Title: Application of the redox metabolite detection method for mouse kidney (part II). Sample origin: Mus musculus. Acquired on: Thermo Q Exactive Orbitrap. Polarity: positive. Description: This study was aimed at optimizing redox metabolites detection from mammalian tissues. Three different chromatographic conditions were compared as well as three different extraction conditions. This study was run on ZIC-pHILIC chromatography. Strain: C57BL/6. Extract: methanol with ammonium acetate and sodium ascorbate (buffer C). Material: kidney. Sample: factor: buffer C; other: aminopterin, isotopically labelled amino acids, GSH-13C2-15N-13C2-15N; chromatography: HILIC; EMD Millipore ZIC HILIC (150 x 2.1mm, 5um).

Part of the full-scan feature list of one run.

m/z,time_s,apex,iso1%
260.124,432,1.7e5,-
288.101,432,1.7e5,-
311.108,432,1.4e5,-
182.190,432,1.4e5,-
452.176,432,1.4e5,-
164.074,432,1.2e5,-
122.070,432,1.1e5,-
329.098,432,1.1e5,-
232.092,432,1.1e5,-
303.155,432,1.0e5,-
128.953,432,1.0e5,-
299.160,432,9.9e4,-
293.098,432,9.9e4,-
158.100,432,9.8e4,-
177.148,432,9.6e4,-
388.073,432,9.5e4,-
250.086,432,9.1e4,-
282.050,432,8.3e4,-
285.096,432,8.1e4,-
589.172,432,7.5e4,-
208.191,432,7.3e4,-
262.085,433,5.2e5,-
307.059,433,3.7e5,-
266.113,433,2.3e5,-
245.065,433,2.2e5,-
239.066,433,1.7e5,-
175.126,433,1.3e5,-
280.121,433,1.2e5,-
240.142,433,1.1e5,-
260.160,433,1.0e5,-
285.058,433,1.0e5,-
270.145,433,9.6e4,-
368.191,433,8.6e4,-
380.155,433,7.8e4,-
281.080,433,7.6e4,-
808.147,435,8.8e5,34
327.103,435,2.5e5,-
830.128,435,2.5e5,-
87.351,435,1.8e5,-
87.349,435,1.4e5,-
233.059,435,1.1e5,-
213.160,435,7.9e4,-
156.077,435,7.8e4,-
439.101,436,7.7e5,17
348.070,436,6.8e5,12
192.086,436,3.6e5,-
308.134,436,2.7e5,-
457.112,436,2.6e5,-
113.107,436,1.1e5,-
352.117,436,1.0e5,-
952.785,436,9.2e4,-
116.074,438,4.2e5,-
117.068,438,3.4e5,-
314.161,438,1.6e5,-
119.034,438,8.0e4,-
257.124,439,4.1e5,-
90.091,439,3.3e5,-
310.176,439,3.2e5,-
219.097,439,2.0e5,-
162.040,439,1.7e5,-
379.153,439,1.4e5,-
831.130,439,1.2e5,-
262.103,439,1.2e5,-
209.049,439,9.7e4,-
289.103,439,9.6e4,-
431.250,439,8.8e4,-
192.123,441,1.0e6,12
256.048,441,3.8e5,-
303.082,441,2.3e5,-
116.080,441,1.5e5,-
398.166,441,1.1e5,-
341.182,441,1.1e5,-
310.114,441,1.0e5,-
116.057,441,8.6e4,-
337.143,441,7.9e4,-
810.152,441,7.7e4,-
215.158,441,7.5e4,-
73.065,441,7.4e4,-
240.109,442,6.4e5,11
308.091,442,6.2e5,14
206.045,442,4.4e5,-
258.110,442,3.6e5,-
246.001,442,2.6e5,-
378.139,442,2.3e5,-
277.175,442,1.5e5,-
399.162,442,1.4e5,-
219.019,442,1.2e5,-
438.128,442,1.2e5,-
236.039,442,1.2e5,-
252.009,442,1.1e5,-
376.153,442,1.1e5,-
146.118,442,9.4e4,-
824.149,442,8.6e4,-
116.075,444,6.6e5,-
186.070,444,4.7e5,-
166.072,444,4.6e5,-
242.124,444,3.5e5,-
144.029,444,3.2e5,-
216.123,444,2.5e5,-
307.113,444,2.5e5,-
432.120,444,2.4e5,-
116.103,444,2.3e5,-
326.132,444,2.1e5,-
384.151,444,2.1e5,-
354.202,444,1.4e5,-
867.190,444,9.5e4,-
126.103,444,9.3e4,-
337.160,445,3.2e5,-
136.021,445,2.6e5,-
231.134,445,2.5e5,-
269.080,445,1.9e5,-
295.129,445,1.3e5,-
276.108,445,1.2e5,-
313.052,445,1.1e5,-
241.129,445,9.9e4,-
141.091,445,8.9e4,-
390.223,445,8.5e4,-
178.123,445,7.8e4,-
131.162,445,7.7e4,-
192.138,445,7.4e4,-
304.150,447,7.3e5,-
90.055,447,3.2e5,-
323.108,447,2.3e5,-
370.153,447,2.0e5,-
178.119,447,1.9e5,-
247.092,447,1.9e5,-
206.102,447,1.9e5,-
139.112,447,1.2e5,-
286.149,447,1.0e5,-
273.144,447,9.7e4,-
258.090,447,9.6e4,-
220.118,447,8.6e4,-
178.131,447,7.1e4,-
194.084,448,3.6e5,-
121.081,448,2.9e5,-
155.043,448,2.5e5,-
182.073,448,1.6e5,-
241.117,448,1.5e5,-
75.076,448,1.4e5,-
121.065,448,9.2e4,-
113.060,448,7.4e4,-
400.146,450,6.4e5,19
327.158,450,3.3e5,-
504.728,450,1.3e5,-
296.072,450,9.7e4,-
291.105,451,2.8e5,-
225.087,451,2.1e5,-
389.119,451,2.0e5,-
152.071,451,1.7e5,-
588.110,451,1.7e5,-
159.065,451,1.4e5,-
276.126,451,1.3e5,-
203.139,451,1.2e5,-
392.135,451,1.1e5,-
258.133,451,9.0e4,-
157.122,451,7.0e4,-
153.041,452,8.8e5,-
307.065,452,7.9e5,12
171.113,452,7.4e5,-
147.044,452,5.1e5,-
119.049,452,4.6e5,-
449.039,452,4.5e5,15
208.075,452,3.5e5,-
210.089,452,3.3e5,-
293.135,452,3.2e5,-
466.157,452,2.8e5,-
251.988,452,2.5e5,-
273.217,452,2.1e5,-
145.100,452,2.1e5,-
118.123,452,1.5e5,-
235.169,452,1.3e5,-
191.105,452,1.3e5,-
175.037,452,9.1e4,-
305.171,452,7.1e4,-
123.044,454,7.6e5,9
323.039,454,3.9e5,-
360.086,454,2.6e5,-
174.085,454,2.6e5,-
175.058,454,1.8e5,-
183.078,454,1.5e5,-
211.105,454,1.4e5,-
273.108,454,1.3e5,-
345.177,454,1.3e5,-
328.198,454,1.2e5,-
250.051,454,1.2e5,-
450.023,454,1.1e5,-
126.091,454,1.1e5,-
198.076,454,8.8e4,-
262.122,454,8.1e4,-
392.287,454,8.0e4,-
465.013,454,7.9e4,-
82.014,454,7.7e4,-
241.154,455,6.4e5,16
214.118,455,5.7e5,11
330.141,455,5.4e5,15
334.186,455,3.9e5,19
402.169,455,3.0e5,-
236.076,455,2.4e5,-
115.123,455,1.6e5,-
176.029,455,9.5e4,-
